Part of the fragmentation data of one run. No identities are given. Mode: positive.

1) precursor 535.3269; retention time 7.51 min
| m/z | Relative |
| :--- | :--- |
| 159.0823 | 6 |
| 219.1315 | 8 |
| 267.1675 | 7 |
| 279.1286 | 5 |
| 285.1737 | 12 |
| 303.1812 | 7 |
| 303.2357 | 8 |
| 304.1943 | 6 |
| 313.2638 | 5 |
| 341.1908 | 5 |
| 353.1647 | 8 |
| 375.2884 | 10 |
| 401.2652 | 10 |
| 402.2710 | 5 |
| 433.1585 | 6 |
| 434.1547 | 5 |
| 453.3270 | 6 |
| 495.3691 | 10 |
| 499.2897 | 5 |
| 513.3691 | 5 |
| 533.2805 | 56 |
| 535.3229 | 100 |

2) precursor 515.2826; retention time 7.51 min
| m/z | Relative |
| :--- | :--- |
| 121.8774 | 12 |
| 157.0450 | 21 |
| 171.0912 | 14 |
| 177.0860 | 12 |
| 180.1005 | 13 |
| 215.0642 | 14 |
| 237.1196 | 16 |
| 267.1646 | 16 |
| 302.2246 | 15 |
| 321.1329 | 32 |
| 347.2022 | 15 |
| 348.1151 | 13 |
| 383.2534 | 24 |
| 408.3114 | 13 |
| 415.1943 | 13 |
| 483.2485 | 20 |
| 497.2539 | 13 |
| 498.2733 | 30 |
| 504.8103 | 12 |
| 513.2722 | 15 |
| 513.3268 | 13 |
| 515.2770 | 100 |

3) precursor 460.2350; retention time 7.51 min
| m/z | Relative |
| :--- | :--- |
| 68.0855 | 9 |
| 95.0847 | 7 |
| 105.0786 | 7 |
| 138.1309 | 7 |
| 151.1192 | 7 |
| 207.0475 | 7 |
| 209.1318 | 10 |
| 211.2053 | 34 |
| 212.2099 | 17 |
| 229.2162 | 44 |
| 230.2166 | 11 |
| 235.1346 | 8 |
| 255.9561 | 7 |
| 280.1337 | 7 |
| 285.0853 | 7 |
| 294.1315 | 7 |
| 337.2104 | 7 |
| 341.1820 | 13 |
| 399.2017 | 7 |
| 431.4154 | 8 |
| 457.2702 | 7 |
| 460.2292 | 100 |

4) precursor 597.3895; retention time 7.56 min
| m/z | Relative |
| :--- | :--- |
| 167.0311 | 7 |
| 173.0177 | 4 |
| 174.9955 | 4 |
| 184.9634 | 4 |
| 186.0553 | 11 |
| 198.1389 | 4 |
| 273.1755 | 4 |
| 317.1762 | 56 |
| 318.1740 | 7 |
| 319.1927 | 7 |
| 321.1752 | 6 |
| 323.0469 | 4 |
| 323.1955 | 100 |
| 335.1896 | 18 |
| 336.1939 | 5 |
| 341.1738 | 10 |
| 343.2196 | 4 |
| 347.1959 | 8 |
| 348.1929 | 5 |
| 595.1304 | 5 |
| 595.2655 | 4 |
| 595.4847 | 5 |

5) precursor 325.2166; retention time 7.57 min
| m/z | Relative |
| :--- | :--- |
| 114.9353 | 3 |
| 128.0308 | 4 |
| 129.0801 | 3 |
| 135.0815 | 3 |
| 138.9768 | 3 |
| 155.0048 | 3 |
| 161.0995 | 3 |
| 174.0930 | 3 |
| 205.1165 | 3 |
| 206.0610 | 4 |
| 219.2296 | 3 |
| 233.1518 | 3 |
| 236.2501 | 4 |
| 239.9722 | 3 |
| 242.0021 | 3 |
| 253.9005 | 4 |
| 308.3067 | 3 |
| 317.1864 | 3 |
| 318.7657 | 3 |
| 323.1264 | 3 |
| 323.1974 | 44 |
| 325.2137 | 100 |

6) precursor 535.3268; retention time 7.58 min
| m/z | Relative |
| :--- | :--- |
| 111.9296 | 6 |
| 125.0933 | 7 |
| 180.0943 | 6 |
| 219.1345 | 13 |
| 247.0593 | 7 |
| 254.0854 | 6 |
| 258.2815 | 9 |
| 267.0747 | 8 |
| 285.1722 | 18 |
| 303.2362 | 7 |
| 357.2951 | 6 |
| 375.2848 | 10 |
| 379.1665 | 14 |
| 383.2132 | 7 |
| 384.2543 | 12 |
| 397.1820 | 6 |
| 517.3087 | 11 |
| 532.2820 | 9 |
| 532.8558 | 6 |
| 533.3010 | 19 |
| 533.3926 | 8 |
| 535.3243 | 100 |

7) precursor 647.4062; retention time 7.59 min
| m/z | Relative |
| :--- | :--- |
| 91.0531 | 5 |
| 101.9142 | 5 |
| 126.9431 | 5 |
| 157.1106 | 6 |
| 177.1790 | 5 |
| 223.0623 | 5 |
| 323.1965 | 17 |
| 324.2022 | 9 |
| 325.2010 | 8 |
| 341.1765 | 12 |
| 342.1833 | 12 |
| 345.1697 | 8 |
| 347.1951 | 100 |
| 348.1995 | 21 |
| 371.1633 | 6 |
| 409.1006 | 6 |
| 409.7369 | 6 |
| 410.0771 | 8 |
| 644.1215 | 6 |
| 645.0840 | 5 |
| 645.2797 | 12 |
| 647.4064 | 13 |

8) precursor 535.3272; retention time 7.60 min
| m/z | Relative |
| :--- | :--- |
| 62.0932 | 5 |
| 66.0500 | 5 |
| 136.0968 | 5 |
| 138.0728 | 5 |
| 162.1397 | 5 |
| 205.0764 | 5 |
| 218.7823 | 6 |
| 250.1255 | 6 |
| 317.1799 | 8 |
| 325.2230 | 5 |
| 361.6502 | 5 |
| 375.2956 | 5 |
| 379.1656 | 7 |
| 381.2064 | 6 |
| 401.2675 | 8 |
| 417.2609 | 5 |
| 460.2276 | 5 |
| 478.7481 | 5 |
| 491.3098 | 5 |
| 531.2867 | 5 |
| 533.3062 | 12 |
| 535.3273 | 100 |

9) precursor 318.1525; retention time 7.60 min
| m/z | Relative |
| :--- | :--- |
| 79.8851 | 6 |
| 82.9033 | 5 |
| 90.9754 | 5 |
| 93.8779 | 5 |
| 109.1032 | 5 |
| 119.0860 | 6 |
| 138.9958 | 6 |
| 143.1347 | 5 |
| 156.1444 | 5 |
| 162.0282 | 5 |
| 166.0249 | 5 |
| 174.1353 | 6 |
| 192.0519 | 5 |
| 215.0947 | 5 |
| 223.8630 | 5 |
| 260.2253 | 8 |
| 261.2247 | 5 |
| 305.1806 | 4 |
| 305.9982 | 6 |
| 308.2478 | 5 |
| 311.7133 | 5 |
| 318.1521 | 100 |

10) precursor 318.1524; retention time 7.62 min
| m/z | Relative |
| :--- | :--- |
| 96.0910 | 4 |
| 119.0838 | 4 |
| 121.0114 | 4 |
| 123.0561 | 5 |
| 127.0105 | 5 |
| 157.2031 | 4 |
| 177.1670 | 4 |
| 181.0841 | 4 |
| 187.1507 | 6 |
| 209.0575 | 4 |
| 221.9671 | 5 |
| 261.1731 | 7 |
| 267.1465 | 5 |
| 276.1525 | 4 |
| 280.2110 | 5 |
| 285.1767 | 5 |
| 288.2670 | 4 |
| 305.3159 | 4 |
| 313.9060 | 4 |
| 316.1328 | 6 |
| 316.2127 | 7 |
| 318.1507 | 100 |

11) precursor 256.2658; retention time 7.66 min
| m/z | Relative |
| :--- | :--- |
| 53.9453 | 3 |
| 85.8889 | 4 |
| 102.0944 | 4 |
| 109.0658 | 5 |
| 130.1248 | 4 |
| 136.0013 | 4 |
| 143.0632 | 4 |
| 151.1147 | 6 |
| 153.1275 | 3 |
| 157.1208 | 4 |
| 159.1154 | 4 |
| 181.1645 | 3 |
| 183.9126 | 4 |
| 186.0483 | 3 |
| 218.2038 | 3 |
| 219.2126 | 4 |
| 230.0659 | 4 |
| 237.1930 | 4 |
| 238.2461 | 5 |
| 256.2639 | 100 |

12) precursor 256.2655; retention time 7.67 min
| m/z | Relative |
| :--- | :--- |
| 47.9348 | 4 |
| 71.8998 | 4 |
| 102.0907 | 5 |
| 112.1212 | 3 |
| 115.0781 | 6 |
| 144.1376 | 4 |
| 153.1271 | 4 |
| 153.9384 | 4 |
| 158.1073 | 3 |
| 158.1499 | 4 |
| 159.1501 | 4 |
| 167.0929 | 5 |
| 177.1681 | 5 |
| 214.0562 | 4 |
| 226.2658 | 4 |
| 239.0510 | 5 |
| 254.2491 | 5 |
| 256.2635 | 100 |

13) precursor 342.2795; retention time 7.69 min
| m/z | Relative |
| :--- | :--- |
| 104.9990 | 4 |
| 119.0160 | 5 |
| 132.9937 | 4 |
| 133.1015 | 4 |
| 136.9823 | 4 |
| 151.0163 | 4 |
| 159.0947 | 5 |
| 161.1320 | 4 |
| 181.1076 | 4 |
| 203.0377 | 4 |
| 205.0618 | 4 |
| 219.0641 | 4 |
| 255.0966 | 5 |
| 273.1838 | 6 |
| 285.2195 | 4 |
| 293.2001 | 4 |
| 323.2650 | 4 |
| 325.2186 | 4 |
| 340.1953 | 5 |
| 340.2486 | 6 |
| 340.6937 | 5 |
| 342.2764 | 100 |

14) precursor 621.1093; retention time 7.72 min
| m/z | Relative |
| :--- | :--- |
| 142.0694 | 4 |
| 206.0263 | 10 |
| 323.1891 | 4 |
| 341.1787 | 17 |
| 342.1912 | 6 |
| 347.1969 | 6 |
| 352.0990 | 4 |
| 358.1148 | 8 |
| 391.0791 | 6 |
| 394.0831 | 15 |
| 395.0929 | 21 |
| 396.0820 | 45 |
| 397.0861 | 24 |
| 398.0826 | 7 |
| 399.0813 | 4 |
| 580.1492 | 6 |
| 581.1354 | 22 |
| 582.1355 | 11 |
| 617.1137 | 19 |
| 618.1119 | 71 |
| 619.1071 | 100 |
| 621.1148 | 15 |

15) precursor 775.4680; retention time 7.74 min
| m/z | Relative |
| :--- | :--- |
| 137.0990 | 21 |
| 147.1165 | 11 |
| 169.1030 | 13 |
| 201.1642 | 13 |
| 202.1626 | 10 |
| 283.1196 | 13 |
| 299.1980 | 11 |
| 303.2220 | 14 |
| 303.2462 | 12 |
| 305.2249 | 10 |
| 312.2123 | 11 |
| 317.1870 | 16 |
| 323.1907 | 20 |
| 357.1518 | 11 |
| 385.2521 | 13 |
| 443.2315 | 21 |
| 473.3102 | 12 |
| 577.3260 | 12 |
| 648.3622 | 40 |
| 649.3722 | 28 |
| 717.3260 | 14 |
| 775.4608 | 100 |

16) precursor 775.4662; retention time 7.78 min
| m/z | Relative |
| :--- | :--- |
| 179.1073 | 9 |
| 237.0857 | 9 |
| 276.1660 | 8 |
| 299.1974 | 23 |
| 311.1956 | 9 |
| 323.1903 | 8 |
| 323.2189 | 10 |
| 352.1446 | 10 |
| 359.2567 | 13 |
| 386.2735 | 9 |
| 396.1776 | 9 |
| 426.2063 | 8 |
| 444.2499 | 8 |
| 444.3128 | 9 |
| 497.2461 | 8 |
| 547.4003 | 12 |
| 554.3524 | 8 |
| 648.3556 | 28 |
| 649.3531 | 23 |
| 661.3766 | 9 |
| 773.4081 | 10 |
| 775.4626 | 100 |

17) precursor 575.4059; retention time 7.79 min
| m/z | Relative |
| :--- | :--- |
| 51.0242 | 2 |
| 92.9524 | 2 |
| 161.1019 | 2 |
| 166.0383 | 2 |
| 191.1776 | 2 |
| 238.7466 | 2 |
| 277.2566 | 2 |
| 286.3235 | 2 |
| 299.1963 | 100 |
| 300.1960 | 15 |
| 313.2710 | 2 |
| 323.1956 | 14 |
| 324.1962 | 3 |
| 355.6866 | 2 |
| 376.2440 | 2 |
| 399.2535 | 2 |
| 531.4247 | 3 |
| 532.4301 | 3 |
| 533.4090 | 2 |
| 550.2552 | 2 |
| 573.3209 | 3 |
| 575.4037 | 69 |

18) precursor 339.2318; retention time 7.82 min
| m/z | Relative |
| :--- | :--- |
| 123.1176 | 4 |
| 141.0891 | 5 |
| 146.1597 | 5 |
| 161.1397 | 4 |
| 197.1177 | 5 |
| 204.8853 | 4 |
| 225.1415 | 4 |
| 243.7975 | 7 |
| 249.1781 | 4 |
| 278.2078 | 4 |
| 293.1745 | 10 |
| 295.2178 | 4 |
| 299.1978 | 11 |
| 300.1859 | 5 |
| 300.2349 | 5 |
| 311.1960 | 6 |
| 312.1990 | 5 |
| 321.1646 | 5 |
| 321.7033 | 5 |
| 329.2066 | 5 |
| 337.2348 | 8 |
| 339.2274 | 100 |

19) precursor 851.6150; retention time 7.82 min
| m/z | Relative |
| :--- | :--- |
| 44.9965 | 4 |
| 66.0757 | 4 |
| 144.0836 | 4 |
| 171.1094 | 4 |
| 215.0443 | 4 |
| 272.6954 | 3 |
| 293.9198 | 3 |
| 298.2364 | 3 |
| 299.1950 | 100 |
| 300.1948 | 20 |
| 301.2006 | 3 |
| 306.1538 | 3 |
| 323.1821 | 4 |
| 341.1801 | 14 |
| 342.1746 | 4 |
| 515.2905 | 6 |
| 535.3708 | 4 |
| 572.8155 | 4 |
| 576.3829 | 8 |
| 808.0256 | 5 |
| 809.0001 | 4 |
| 851.6056 | 47 |

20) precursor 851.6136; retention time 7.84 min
| m/z | Relative |
| :--- | :--- |
| 172.0578 | 4 |
| 238.1028 | 4 |
| 254.0928 | 4 |
| 299.0558 | 5 |
| 299.1940 | 100 |
| 299.7307 | 4 |
| 300.1986 | 27 |
| 301.1969 | 4 |
| 339.2077 | 4 |
| 341.1782 | 19 |
| 342.1796 | 6 |
| 343.1924 | 13 |
| 344.1909 | 6 |
| 357.2332 | 4 |
| 360.2208 | 6 |
| 401.2788 | 4 |
| 412.1677 | 4 |
| 486.2291 | 4 |
| 530.2856 | 4 |
| 575.3939 | 5 |
| 594.4857 | 5 |
| 851.6043 | 59 |

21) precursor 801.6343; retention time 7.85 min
| m/z | Relative |
| :--- | :--- |
| 165.1275 | 4 |
| 211.7816 | 5 |
| 266.1385 | 4 |
| 293.1782 | 100 |
| 294.1794 | 12 |
| 311.1884 | 81 |
| 312.1912 | 19 |
| 315.1784 | 5 |
| 329.1969 | 25 |
| 330.2019 | 5 |
| 360.2413 | 5 |
| 435.2063 | 8 |
| 436.2108 | 4 |
| 438.0241 | 4 |
| 465.1829 | 4 |
| 473.2630 | 9 |
| 475.2546 | 5 |
| 477.2974 | 5 |
| 547.3998 | 82 |
| 548.4055 | 28 |
| 549.4061 | 14 |
| 799.5013 | 5 |

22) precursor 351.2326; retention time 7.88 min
| m/z | Relative |
| :--- | :--- |
| 128.0261 | 3 |
| 131.0011 | 3 |
| 132.9915 | 4 |
| 152.0013 | 3 |
| 167.0379 | 3 |
| 177.1311 | 5 |
| 189.0431 | 3 |
| 199.0283 | 3 |
| 199.9220 | 3 |
| 234.9851 | 3 |
| 244.9737 | 3 |
| 246.2994 | 3 |
| 251.0415 | 3 |
| 275.0637 | 3 |
| 276.3426 | 3 |
| 309.1450 | 8 |
| 311.1564 | 8 |
| 324.2036 | 3 |
| 329.1588 | 3 |
| 331.2906 | 3 |
| 349.2147 | 24 |
| 351.2296 | 100 |

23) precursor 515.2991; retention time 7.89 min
| m/z | Relative |
| :--- | :--- |
| 99.0493 | 4 |
| 121.1075 | 3 |
| 124.1112 | 3 |
| 126.9946 | 3 |
| 157.0465 | 10 |
| 193.1285 | 3 |
| 195.1028 | 3 |
| 240.0644 | 3 |
| 241.1635 | 3 |
| 256.2364 | 3 |
| 293.1152 | 3 |
| 336.2062 | 4 |
| 372.1783 | 3 |
| 383.2581 | 8 |
| 384.2499 | 4 |
| 385.1985 | 3 |
| 445.9713 | 3 |
| 446.2740 | 3 |
| 473.2609 | 5 |
| 474.2682 | 4 |
| 513.2822 | 100 |
| 515.2967 | 57 |

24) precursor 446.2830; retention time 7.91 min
| m/z | Relative |
| :--- | :--- |
| 99.1206 | 4 |
| 147.0779 | 4 |
| 185.1286 | 5 |
| 201.1388 | 4 |
| 237.1006 | 9 |
| 256.2141 | 4 |
| 260.3144 | 4 |
| 261.1628 | 4 |
| 264.8098 | 4 |
| 267.1533 | 5 |
| 272.1338 | 5 |
| 282.1392 | 4 |
| 289.2843 | 4 |
| 293.1935 | 4 |
| 324.2041 | 4 |
| 341.1837 | 4 |
| 372.1590 | 4 |
| 383.2192 | 6 |
| 387.9493 | 4 |
| 443.2474 | 5 |
| 444.2695 | 9 |
| 446.2799 | 100 |

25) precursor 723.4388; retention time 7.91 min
| m/z | Relative |
| :--- | :--- |
| 149.0674 | 6 |
| 152.0527 | 6 |
| 222.0970 | 7 |
| 237.2450 | 6 |
| 283.2100 | 7 |
| 298.3550 | 5 |
| 306.2688 | 6 |
| 323.1758 | 5 |
| 323.2903 | 5 |
| 348.3936 | 6 |
| 372.2403 | 5 |
| 373.2106 | 100 |
| 374.2134 | 25 |
| 387.2166 | 5 |
| 396.3130 | 5 |
| 396.7084 | 5 |
| 406.2469 | 7 |
| 429.2273 | 5 |
| 446.2933 | 5 |
| 448.2876 | 6 |
| 721.4498 | 9 |
| 723.4342 | 51 |

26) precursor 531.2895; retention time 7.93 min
| m/z | Relative |
| :--- | :--- |
| 118.1232 | 8 |
| 178.1177 | 10 |
| 181.0824 | 13 |
| 243.2012 | 9 |
| 254.0745 | 8 |
| 278.1584 | 9 |
| 280.2368 | 7 |
| 293.1955 | 12 |
| 311.1902 | 23 |
| 339.1794 | 10 |
| 341.1259 | 7 |
| 345.1691 | 8 |
| 358.2469 | 11 |
| 363.2365 | 8 |
| 379.1707 | 10 |
| 383.2466 | 9 |
| 516.2715 | 8 |
| 517.3061 | 20 |
| 528.3255 | 10 |
| 529.2502 | 8 |
| 529.3165 | 17 |
| 531.2863 | 100 |

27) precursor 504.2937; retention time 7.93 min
| m/z | Relative |
| :--- | :--- |
| 143.1461 | 9 |
| 147.0778 | 8 |
| 160.1130 | 8 |
| 177.0621 | 8 |
| 209.0914 | 10 |
| 233.1550 | 8 |
| 241.0768 | 8 |
| 245.7686 | 7 |
| 258.9962 | 8 |
| 271.8120 | 8 |
| 276.1340 | 8 |
| 283.2199 | 8 |
| 296.1383 | 9 |
| 331.2107 | 8 |
| 352.3273 | 10 |
| 407.1297 | 8 |
| 438.4545 | 8 |
| 488.4096 | 8 |
| 501.3814 | 8 |
| 502.3026 | 16 |
| 502.3959 | 9 |
| 504.2923 | 100 |

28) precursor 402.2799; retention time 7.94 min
| m/z | Relative |
| :--- | :--- |
| 96.9726 | 5 |
| 114.1278 | 5 |
| 128.0620 | 6 |
| 145.1005 | 5 |
| 149.0977 | 5 |
| 150.0543 | 4 |
| 153.1689 | 5 |
| 163.9918 | 5 |
| 195.1666 | 4 |
| 221.1162 | 5 |
| 234.0584 | 5 |
| 260.7608 | 4 |
| 272.9255 | 5 |
| 293.1847 | 10 |
| 295.7172 | 5 |
| 311.1873 | 16 |
| 325.0280 | 5 |
| 329.2042 | 4 |
| 333.7655 | 5 |
| 361.2403 | 4 |
| 385.0733 | 5 |
| 402.2751 | 100 |

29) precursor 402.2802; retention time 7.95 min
| m/z | Relative |
| :--- | :--- |
| 105.0664 | 3 |
| 155.0046 | 4 |
| 156.0868 | 4 |
| 159.0773 | 4 |
| 167.1418 | 4 |
| 172.1159 | 4 |
| 182.0948 | 4 |
| 228.1258 | 5 |
| 229.1520 | 4 |
| 265.1469 | 3 |
| 287.1929 | 4 |
| 293.1793 | 8 |
| 305.1276 | 5 |
| 311.1083 | 3 |
| 311.1912 | 12 |
| 336.2683 | 3 |
| 339.1247 | 3 |
| 354.1904 | 3 |
| 366.3766 | 3 |
| 400.2313 | 4 |
| 400.2867 | 3 |
| 402.2766 | 100 |

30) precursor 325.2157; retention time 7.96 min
| m/z | Relative |
| :--- | :--- |
| 103.9758 | 31 |
| 131.9127 | 32 |
| 133.0742 | 40 |
| 145.1030 | 32 |
| 163.1647 | 31 |
| 179.1472 | 40 |
| 188.9720 | 37 |
| 197.8366 | 37 |
| 199.0225 | 37 |
| 210.0597 | 34 |
| 212.0837 | 49 |
| 220.1852 | 37 |
| 232.2562 | 40 |
| 253.8717 | 53 |
| 279.0822 | 45 |
| 286.2830 | 34 |
| 287.1254 | 31 |
| 293.1740 | 55 |
| 298.9330 | 41 |
| 305.2458 | 41 |
| 323.2111 | 43 |
| 325.2172 | 100 |

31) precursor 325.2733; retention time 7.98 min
| m/z | Relative |
| :--- | :--- |
| 101.0201 | 6 |
| 101.9966 | 6 |
| 146.9888 | 4 |
| 165.1283 | 4 |
| 169.0178 | 5 |
| 200.0855 | 4 |
| 209.0861 | 5 |
| 229.9211 | 4 |
| 232.7970 | 4 |
| 247.2001 | 6 |
| 260.1671 | 6 |
| 286.3018 | 4 |
| 293.1770 | 4 |
| 309.1425 | 5 |
| 320.1673 | 4 |
| 323.1993 | 3 |
| 323.2443 | 5 |
| 325.2706 | 100 |

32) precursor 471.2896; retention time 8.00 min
| m/z | Relative |
| :--- | :--- |
| 157.1006 | 3 |
| 161.1273 | 4 |
| 165.1271 | 9 |
| 173.0730 | 4 |
| 197.2243 | 3 |
| 199.0789 | 4 |
| 205.1592 | 4 |
| 238.0891 | 5 |
| 245.2202 | 4 |
| 254.1607 | 4 |
| 260.1446 | 5 |
| 265.1193 | 18 |
| 294.0727 | 4 |
| 343.1944 | 3 |
| 356.2276 | 4 |
| 373.2815 | 3 |
| 379.2220 | 7 |
| 411.2813 | 4 |
| 431.2466 | 5 |
| 455.2589 | 4 |
| 469.3128 | 4 |
| 471.2874 | 100 |

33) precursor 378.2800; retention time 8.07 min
| m/z | Relative |
| :--- | :--- |
| 59.0159 | 9 |
| 93.0713 | 10 |
| 97.0059 | 8 |
| 105.0745 | 11 |
| 106.0725 | 8 |
| 107.0895 | 10 |
| 119.0878 | 13 |
| 132.0796 | 8 |
| 143.8972 | 10 |
| 167.1469 | 8 |
| 197.1150 | 8 |
| 212.8465 | 11 |
| 221.2169 | 9 |
| 293.1772 | 8 |
| 343.2086 | 9 |
| 345.2579 | 9 |
| 345.3134 | 9 |
| 347.7141 | 8 |
| 363.2859 | 9 |
| 376.2311 | 21 |
| 376.2556 | 23 |
| 378.2755 | 100 |

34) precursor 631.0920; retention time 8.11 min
| m/z | Relative |
| :--- | :--- |
| 62.9885 | 5 |
| 93.0539 | 5 |
| 181.0914 | 6 |
| 193.8756 | 4 |
| 319.2053 | 7 |
| 325.2150 | 10 |
| 327.2285 | 11 |
| 328.2356 | 7 |
| 329.2350 | 5 |
| 343.1846 | 5 |
| 349.2102 | 100 |
| 350.2154 | 15 |
| 351.2200 | 6 |
| 408.0998 | 9 |
| 409.1019 | 5 |
| 489.3111 | 5 |
| 593.1457 | 6 |
| 627.4324 | 6 |
| 628.4213 | 5 |
| 629.1244 | 14 |
| 629.3301 | 5 |
| 629.3697 | 6 |

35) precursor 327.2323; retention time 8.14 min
| m/z | Relative |
| :--- | :--- |
| 89.1093 | 4 |
| 111.0784 | 5 |
| 117.0788 | 4 |
| 129.0303 | 4 |
| 147.1142 | 4 |
| 160.1234 | 5 |
| 169.0954 | 4 |
| 171.1174 | 5 |
| 181.1218 | 4 |
| 184.9853 | 4 |
| 191.1397 | 4 |
| 207.1337 | 4 |
| 228.1350 | 5 |
| 245.0643 | 5 |
| 256.1347 | 5 |
| 263.2255 | 4 |
| 288.2565 | 5 |
| 295.1942 | 4 |
| 297.2357 | 5 |
| 325.2116 | 51 |
| 325.2757 | 15 |
| 327.2310 | 100 |

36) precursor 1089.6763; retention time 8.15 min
| m/z | Relative |
| :--- | :--- |
| 341.1254 | 2 |
| 349.2144 | 2 |
| 379.1763 | 2 |
| 380.1681 | 2 |
| 383.2567 | 5 |
| 384.2626 | 2 |
| 401.2717 | 1 |
| 517.3153 | 7 |
| 518.3185 | 4 |
| 533.3270 | 2 |
| 535.3246 | 100 |
| 536.3275 | 37 |
| 537.3329 | 8 |
| 538.3375 | 2 |
| 539.4095 | 1 |
| 551.2906 | 3 |
| 577.3352 | 30 |
| 578.3428 | 9 |
| 579.3429 | 4 |
| 593.3006 | 1 |
| 599.3284 | 1 |
| 1089.6680 | 4 |

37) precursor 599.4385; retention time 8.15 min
| m/z | Relative |
| :--- | :--- |
| 117.0745 | 3 |
| 140.0510 | 5 |
| 166.0295 | 5 |
| 186.0603 | 7 |
| 186.1294 | 3 |
| 215.1791 | 3 |
| 275.0885 | 3 |
| 293.2416 | 4 |
| 319.1956 | 12 |
| 320.1957 | 5 |
| 325.2080 | 3 |
| 337.2064 | 11 |
| 338.2084 | 3 |
| 343.1953 | 11 |
| 344.1957 | 6 |
| 349.2103 | 6 |
| 356.2236 | 3 |
| 449.2771 | 4 |
| 475.3026 | 4 |
| 596.1247 | 4 |
| 597.1372 | 16 |
| 597.3404 | 100 |

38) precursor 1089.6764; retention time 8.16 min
| m/z | Relative |
| :--- | :--- |
| 343.1166 | 2 |
| 379.1736 | 4 |
| 383.2653 | 3 |
| 401.2686 | 5 |
| 402.2751 | 3 |
| 517.3118 | 7 |
| 518.3121 | 4 |
| 526.1873 | 2 |
| 533.3035 | 2 |
| 535.3220 | 100 |
| 535.4307 | 2 |
| 535.4759 | 2 |
| 536.3298 | 38 |
| 537.3318 | 4 |
| 538.3375 | 3 |
| 575.3644 | 2 |
| 577.3347 | 40 |
| 578.3351 | 15 |
| 579.3409 | 4 |
| 580.3417 | 2 |
| 599.3329 | 2 |
| 1089.6692 | 7 |

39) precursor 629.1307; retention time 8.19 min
| m/z | Relative |
| :--- | :--- |
| 120.1500 | 7 |
| 156.0867 | 8 |
| 179.0086 | 8 |
| 220.0496 | 8 |
| 245.1730 | 7 |
| 298.6781 | 7 |
| 325.2110 | 10 |
| 348.1891 | 7 |
| 349.2099 | 100 |
| 350.2128 | 23 |
| 375.2209 | 10 |
| 376.2271 | 8 |
| 394.0841 | 34 |
| 395.0799 | 12 |
| 396.0831 | 30 |
| 408.0931 | 17 |
| 589.4583 | 7 |
| 593.1516 | 16 |
| 595.1598 | 14 |
| 625.3200 | 7 |
| 626.4080 | 7 |
| 629.1260 | 60 |

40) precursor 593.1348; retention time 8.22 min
| m/z | Relative |
| :--- | :--- |
| 101.0140 | 11 |
| 133.0627 | 12 |
| 140.0526 | 35 |
| 166.0317 | 10 |
| 174.0141 | 11 |
| 184.0421 | 25 |
| 186.0590 | 45 |
| 256.2970 | 11 |
| 269.1381 | 11 |
| 276.1442 | 16 |
| 287.1558 | 10 |
| 325.2203 | 15 |
| 326.2207 | 14 |
| 342.2066 | 11 |
| 343.1987 | 16 |
| 369.2174 | 13 |
| 389.2782 | 13 |
| 465.3469 | 11 |
| 527.1190 | 11 |
| 591.3444 | 21 |
| 591.3790 | 11 |
| 593.1289 | 100 |

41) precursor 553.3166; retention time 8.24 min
| m/z | Relative |
| :--- | :--- |
| 109.1050 | 2 |
| 117.0529 | 2 |
| 131.0787 | 2 |
| 148.1225 | 2 |
| 158.0348 | 2 |
| 168.1055 | 2 |
| 171.0467 | 2 |
| 182.0894 | 3 |
| 186.0533 | 3 |
| 232.1230 | 2 |
| 292.0891 | 2 |
| 299.1978 | 11 |
| 319.1223 | 2 |
| 336.1662 | 2 |
| 361.8953 | 2 |
| 441.1867 | 3 |
| 443.2061 | 3 |
| 444.2835 | 2 |
| 447.9827 | 3 |
| 535.2608 | 2 |
| 551.3047 | 9 |
| 553.3136 | 100 |

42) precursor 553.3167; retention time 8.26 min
| m/z | Relative |
| :--- | :--- |
| 135.1185 | 3 |
| 143.0868 | 3 |
| 177.1127 | 4 |
| 190.2382 | 3 |
| 203.1147 | 3 |
| 213.1663 | 3 |
| 216.0746 | 4 |
| 231.0670 | 3 |
| 268.1434 | 3 |
| 278.0924 | 3 |
| 292.0874 | 4 |
| 292.9247 | 3 |
| 299.1966 | 9 |
| 300.2042 | 4 |
| 332.2842 | 3 |
| 343.1977 | 4 |
| 408.2234 | 3 |
| 502.1092 | 3 |
| 534.3401 | 3 |
| 537.3766 | 3 |
| 551.3013 | 15 |
| 553.3141 | 100 |

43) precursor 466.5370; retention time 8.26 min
| m/z | Relative |
| :--- | :--- |
| 163.0606 | 8 |
| 165.0208 | 7 |
| 193.0485 | 9 |
| 193.0706 | 7 |
| 213.0937 | 8 |
| 237.2269 | 8 |
| 242.2755 | 7 |
| 290.1688 | 7 |
| 293.1700 | 7 |
| 299.1948 | 8 |
| 308.1179 | 7 |
| 343.1891 | 7 |
| 345.1976 | 12 |
| 381.2444 | 8 |
| 387.2484 | 8 |
| 402.7650 | 7 |
| 404.2859 | 10 |
| 425.7466 | 7 |
| 445.2617 | 7 |
| 463.3055 | 12 |
| 464.3208 | 10 |
| 466.5309 | 100 |

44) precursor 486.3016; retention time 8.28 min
| m/z | Relative |
| :--- | :--- |
| 93.0685 | 4 |
| 105.0682 | 7 |
| 107.0835 | 4 |
| 121.1032 | 5 |
| 133.0995 | 6 |
| 166.9464 | 4 |
| 184.0877 | 5 |
| 209.0543 | 4 |
| 231.0813 | 4 |
| 237.2820 | 4 |
| 270.1318 | 4 |
| 280.1729 | 13 |
| 287.0986 | 4 |
| 294.1814 | 7 |
| 299.1982 | 5 |
| 323.1690 | 4 |
| 349.2112 | 7 |
| 426.2733 | 17 |
| 427.2732 | 10 |
| 480.4599 | 4 |
| 484.2505 | 8 |
| 486.2976 | 100 |

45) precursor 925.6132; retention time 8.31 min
| m/z | Relative |
| :--- | :--- |
| 349.2032 | 1 |
| 370.1733 | 1 |
| 402.2612 | 2 |
| 403.2899 | 1 |
| 404.2898 | 1 |
| 426.2781 | 11 |
| 427.2838 | 5 |
| 428.2965 | 2 |
| 462.2985 | 45 |
| 463.3021 | 17 |
| 464.3000 | 3 |
| 486.2192 | 1 |
| 486.2990 | 100 |
| 486.5489 | 1 |
| 487.3000 | 33 |
| 487.4837 | 1 |
| 488.3040 | 9 |
| 489.2855 | 4 |
| 489.3520 | 1 |
| 535.3302 | 1 |
| 922.0113 | 5 |
| 923.0193 | 1 |

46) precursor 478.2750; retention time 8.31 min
| m/z | Relative |
| :--- | :--- |
| 105.0584 | 5 |
| 128.8653 | 5 |
| 161.0970 | 6 |
| 211.0765 | 5 |
| 226.1134 | 5 |
| 251.0449 | 5 |
| 256.1061 | 5 |
| 278.0394 | 5 |
| 283.1835 | 5 |
| 293.2076 | 6 |
| 319.1673 | 6 |
| 329.7279 | 5 |
| 343.1966 | 11 |
| 344.2201 | 5 |
| 349.2155 | 5 |
| 430.2882 | 6 |
| 439.3275 | 5 |
| 459.2112 | 5 |
| 475.2395 | 5 |
| 475.3031 | 18 |
| 476.3065 | 24 |
| 478.2704 | 100 |

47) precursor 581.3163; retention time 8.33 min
| m/z | Relative |
| :--- | :--- |
| 313.2086 | 4 |
| 314.2174 | 2 |
| 325.2124 | 4 |
| 393.2108 | 3 |
| 394.6659 | 2 |
| 421.2381 | 14 |
| 422.2434 | 7 |
| 435.2504 | 3 |
| 465.2308 | 3 |
| 466.2545 | 3 |
| 476.2614 | 4 |
| 479.2446 | 10 |
| 480.2390 | 2 |
| 480.2501 | 3 |
| 481.2498 | 2 |
| 493.2576 | 8 |
| 508.2817 | 19 |
| 509.2899 | 5 |
| 510.2929 | 2 |
| 552.2722 | 3 |
| 579.3470 | 4 |
| 581.3117 | 100 |

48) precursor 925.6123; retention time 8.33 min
| m/z | Relative |
| :--- | :--- |
| 280.1805 | 4 |
| 369.2049 | 4 |
| 380.2874 | 6 |
| 381.1809 | 4 |
| 402.2766 | 10 |
| 403.2642 | 5 |
| 426.2776 | 15 |
| 427.2827 | 4 |
| 462.2986 | 84 |
| 463.3038 | 19 |
| 464.3027 | 6 |
| 486.2972 | 100 |
| 487.2953 | 64 |
| 488.2920 | 12 |
| 489.3155 | 7 |
| 490.2768 | 5 |
| 490.3871 | 4 |
| 519.2936 | 4 |
| 922.0069 | 19 |
| 922.9851 | 8 |
| 924.0033 | 4 |
| 925.6107 | 7 |

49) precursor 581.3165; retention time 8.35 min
| m/z | Relative |
| :--- | :--- |
| 213.0470 | 2 |
| 313.2114 | 21 |
| 314.0887 | 3 |
| 314.2118 | 5 |
| 325.2031 | 3 |
| 369.1972 | 3 |
| 421.2383 | 10 |
| 422.2461 | 6 |
| 435.2607 | 3 |
| 436.2591 | 5 |
| 445.4336 | 3 |
| 476.2567 | 4 |
| 479.2510 | 6 |
| 480.2487 | 4 |
| 493.2586 | 5 |
| 501.4980 | 3 |
| 508.2820 | 14 |
| 509.2886 | 3 |
| 521.2736 | 2 |
| 522.3299 | 2 |
| 578.3474 | 4 |
| 581.3123 | 100 |

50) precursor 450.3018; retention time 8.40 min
| m/z | Relative |
| :--- | :--- |
| 118.0629 | 4 |
| 147.0177 | 6 |
| 149.1028 | 4 |
| 161.0995 | 5 |
| 189.1446 | 4 |
| 189.1747 | 6 |
| 205.1022 | 5 |
| 227.1411 | 4 |
| 272.3115 | 4 |
| 311.1872 | 6 |
| 313.0846 | 5 |
| 313.2078 | 7 |
| 318.2045 | 5 |
| 344.2016 | 4 |
| 349.2132 | 8 |
| 368.2964 | 17 |
| 368.3644 | 4 |
| 369.2966 | 9 |
| 407.3112 | 4 |
| 413.1814 | 5 |
| 447.2980 | 10 |
| 450.2977 | 100 |

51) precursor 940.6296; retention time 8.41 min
| m/z | Relative |
| :--- | :--- |
| 128.9557 | 8 |
| 236.9726 | 5 |
| 267.0886 | 6 |
| 323.1977 | 5 |
| 327.2390 | 5 |
| 341.1254 | 13 |
| 349.2108 | 9 |
| 379.1742 | 8 |
| 383.2511 | 13 |
| 384.2677 | 7 |
| 462.2992 | 8 |
| 500.3181 | 5 |
| 504.3461 | 8 |
| 517.3164 | 31 |
| 518.3054 | 10 |
| 535.3256 | 100 |
| 536.3254 | 30 |
| 537.3247 | 8 |
| 559.3546 | 5 |
| 613.2851 | 5 |
| 692.4457 | 5 |
| 857.6193 | 7 |

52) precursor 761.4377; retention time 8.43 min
| m/z | Relative |
| :--- | :--- |
| 173.0783 | 16 |
| 250.1219 | 11 |
| 279.0958 | 10 |
| 287.1831 | 11 |
| 289.1156 | 12 |
| 300.1428 | 13 |
| 333.2828 | 10 |
| 342.2402 | 11 |
| 344.1611 | 10 |
| 349.2154 | 22 |
| 352.2283 | 24 |
| 354.2358 | 10 |
| 357.2335 | 11 |
| 366.2617 | 11 |
| 367.2385 | 13 |
| 369.2053 | 10 |
| 375.2336 | 10 |
| 418.1737 | 10 |
| 562.1589 | 10 |
| 565.5804 | 10 |
| 708.6331 | 11 |
| 761.4344 | 100 |

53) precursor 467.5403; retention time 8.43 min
| m/z | Relative |
| :--- | :--- |
| 97.0982 | 13 |
| 133.1019 | 14 |
| 141.1094 | 17 |
| 191.9330 | 13 |
| 211.1431 | 15 |
| 214.1206 | 14 |
| 223.1516 | 13 |
| 239.1498 | 15 |
| 242.0737 | 13 |
| 242.2849 | 27 |
| 279.2388 | 13 |
| 308.1460 | 14 |
| 335.9951 | 15 |
| 364.2279 | 15 |
| 418.7292 | 13 |
| 425.3008 | 13 |
| 458.3758 | 17 |
| 462.4455 | 13 |
| 464.0967 | 14 |
| 464.1290 | 14 |
| 465.2630 | 100 |
| 467.5343 | 69 |

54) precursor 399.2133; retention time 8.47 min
| m/z | Relative |
| :--- | :--- |
| 78.9606 | 4 |
| 97.8525 | 5 |
| 99.0235 | 5 |
| 129.0662 | 6 |
| 145.1004 | 5 |
| 175.0682 | 5 |
| 175.1209 | 6 |
| 191.1126 | 5 |
| 217.0363 | 5 |
| 217.1683 | 5 |
| 221.9634 | 5 |
| 237.9750 | 6 |
| 241.1292 | 5 |
| 272.8268 | 6 |
| 290.2123 | 5 |
| 302.1171 | 6 |
| 315.3028 | 5 |
| 396.2806 | 10 |
| 396.3136 | 5 |
| 396.3575 | 5 |
| 397.3285 | 5 |
| 399.2133 | 100 |

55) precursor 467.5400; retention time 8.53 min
| m/z | Relative |
| :--- | :--- |
| 145.1003 | 16 |
| 161.1319 | 19 |
| 179.0323 | 13 |
| 181.0994 | 14 |
| 204.0455 | 16 |
| 217.0830 | 13 |
| 217.1915 | 13 |
| 219.1936 | 13 |
| 239.9684 | 15 |
| 240.2058 | 13 |
| 240.2583 | 15 |
| 241.2001 | 15 |
| 241.8372 | 15 |
| 295.1592 | 14 |
| 301.1697 | 12 |
| 345.2060 | 12 |
| 354.2795 | 13 |
| 393.3036 | 14 |
| 464.3000 | 17 |
| 465.2540 | 19 |
| 465.4962 | 14 |
| 467.5370 | 100 |

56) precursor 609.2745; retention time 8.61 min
| m/z | Relative |
| :--- | :--- |
| 223.1481 | 7 |
| 306.3105 | 6 |
| 339.2564 | 6 |
| 351.2291 | 7 |
| 436.2233 | 13 |
| 449.2324 | 10 |
| 450.2435 | 6 |
| 463.2199 | 11 |
| 464.1957 | 7 |
| 478.2382 | 9 |
| 479.2359 | 12 |
| 481.2755 | 7 |
| 515.2410 | 6 |
| 521.2292 | 7 |
| 522.2404 | 7 |
| 531.2293 | 9 |
| 549.2555 | 10 |
| 550.2542 | 48 |
| 551.2584 | 28 |
| 552.2638 | 8 |
| 564.2454 | 7 |
| 609.2714 | 100 |

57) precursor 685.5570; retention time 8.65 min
| m/z | Relative |
| :--- | :--- |
| 124.1111 | 6 |
| 192.0899 | 6 |
| 216.9526 | 7 |
| 312.2396 | 8 |
| 342.2765 | 6 |
| 343.1865 | 6 |
| 380.2925 | 7 |
| 390.2505 | 7 |
| 417.1539 | 6 |
| 449.3331 | 7 |
| 450.3296 | 9 |
| 466.3489 | 9 |
| 479.3979 | 12 |
| 480.3782 | 6 |
| 552.3016 | 7 |
| 567.3843 | 6 |
| 667.5339 | 8 |
| 668.5336 | 11 |
| 683.3509 | 6 |
| 683.4647 | 13 |
| 683.5091 | 8 |
| 685.5492 | 100 |

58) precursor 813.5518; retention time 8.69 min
| m/z | Relative |
| :--- | :--- |
| 157.0457 | 7 |
| 179.0302 | 8 |
| 249.1061 | 5 |
| 301.2089 | 10 |
| 341.1092 | 7 |
| 358.2146 | 9 |
| 380.2859 | 8 |
| 383.2514 | 28 |
| 384.2538 | 6 |
| 399.2515 | 17 |
| 400.2524 | 7 |
| 404.8005 | 6 |
| 455.3212 | 7 |
| 517.3153 | 55 |
| 518.3124 | 12 |
| 519.2977 | 11 |
| 535.3264 | 100 |
| 536.3210 | 37 |
| 537.3331 | 22 |
| 557.3018 | 10 |
| 811.3143 | 6 |
| 811.5082 | 6 |

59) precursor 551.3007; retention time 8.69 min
| m/z | Relative |
| :--- | :--- |
| 113.1309 | 32 |
| 192.1536 | 27 |
| 271.2746 | 26 |
| 295.1932 | 37 |
| 313.2010 | 38 |
| 420.9677 | 26 |
| 433.2904 | 28 |
| 433.7463 | 25 |
| 434.2498 | 71 |
| 435.2571 | 61 |
| 463.2104 | 100 |
| 464.2202 | 59 |
| 477.2187 | 29 |
| 477.2570 | 26 |
| 478.2304 | 30 |
| 490.2285 | 28 |
| 507.2828 | 27 |
| 508.2674 | 49 |
| 536.2515 | 39 |
| 543.1683 | 26 |
| 549.2534 | 41 |
| 549.3246 | 35 |

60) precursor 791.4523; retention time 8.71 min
| m/z | Relative |
| :--- | :--- |
| 174.0908 | 4 |
| 263.2371 | 8 |
| 322.2167 | 6 |
| 323.2076 | 5 |
| 366.2413 | 9 |
| 373.2432 | 5 |
| 398.2136 | 19 |
| 399.2186 | 9 |
| 400.2196 | 6 |
| 416.2246 | 100 |
| 417.2278 | 20 |
| 448.1943 | 5 |
| 459.2472 | 4 |
| 495.3289 | 13 |
| 496.3302 | 9 |
| 514.3109 | 17 |
| 514.8129 | 12 |
| 523.3119 | 4 |
| 523.8115 | 5 |
| 533.2786 | 17 |
| 534.2797 | 9 |
| 791.4459 | 58 |

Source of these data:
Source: Cyanobacteria
Acquired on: maXis
This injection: method: maXis instrument
Data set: Cyanobacterial collection Plate31
